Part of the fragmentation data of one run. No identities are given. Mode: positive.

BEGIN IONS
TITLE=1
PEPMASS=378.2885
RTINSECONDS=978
112.0277 198
131.0012 367
149.0125 58
223.0479 115
323.2253 272
324.2289 61
341.2368 189
341.3059 104
359.2484 104
378.2886 999
END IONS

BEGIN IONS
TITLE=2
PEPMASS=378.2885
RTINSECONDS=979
95.0853 101
112.0271 198
131.0010 440
223.0483 90
323.2250 313
341.2359 177
378.2880 999
END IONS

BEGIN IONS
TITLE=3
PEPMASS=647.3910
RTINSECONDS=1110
135.1165 32
507.4374 243
508.4429 53
647.3899 999
END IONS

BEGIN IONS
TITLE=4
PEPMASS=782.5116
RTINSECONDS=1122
217.1581 133
218.1621 44
219.1744 999
220.1786 154
260.1646 306
261.1678 42
303.1705 126
346.1762 128
782.5089 235
END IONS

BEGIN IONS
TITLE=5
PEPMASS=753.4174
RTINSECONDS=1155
119.0855 26
753.4169 999
END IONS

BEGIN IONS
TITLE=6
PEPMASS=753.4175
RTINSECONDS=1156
119.0854 49
753.4164 999
END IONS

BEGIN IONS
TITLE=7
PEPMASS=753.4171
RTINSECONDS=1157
119.0850 33
753.4188 999
END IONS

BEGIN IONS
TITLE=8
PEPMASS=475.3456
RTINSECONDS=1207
136.9538 148
150.9697 192
166.9646 128
193.0169 937
194.0174 148
209.0109 164
211.0270 195
249.0787 340
267.0900 135
475.3450 999
END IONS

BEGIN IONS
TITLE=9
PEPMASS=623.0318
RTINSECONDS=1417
393.9706 390
413.9771 230
475.9948 313
477.9896 403
540.0073 651
558.0108 269
623.0310 999
END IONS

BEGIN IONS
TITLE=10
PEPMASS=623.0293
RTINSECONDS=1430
331.9540 400
393.9704 585
455.9860 324
477.9860 519
540.0070 909
558.0176 353
623.0326 999
END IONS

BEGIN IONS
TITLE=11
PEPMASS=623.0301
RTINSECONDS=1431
331.9541 240
393.9715 410
455.9883 281
475.9921 282
477.9906 441
540.0061 850
558.0142 255
623.0305 999
END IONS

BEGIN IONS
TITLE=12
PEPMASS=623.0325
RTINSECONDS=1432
351.9579 276
393.9715 413
455.9895 278
477.9931 415
540.0076 818
623.0347 999
END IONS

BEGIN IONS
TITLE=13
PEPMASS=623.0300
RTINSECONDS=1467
455.9855 404
540.0060 999
623.0306 954
END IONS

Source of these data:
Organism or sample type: Burkholderia
Instrument: impact
Time: 48 h
Medium: LB
Strain: Burkholderia thailandensis E264
Extract: ethyl acetate
Study: Burkholderia trimethoprim LB
Tags: Burkholderia, Trimethoprim
MassIVE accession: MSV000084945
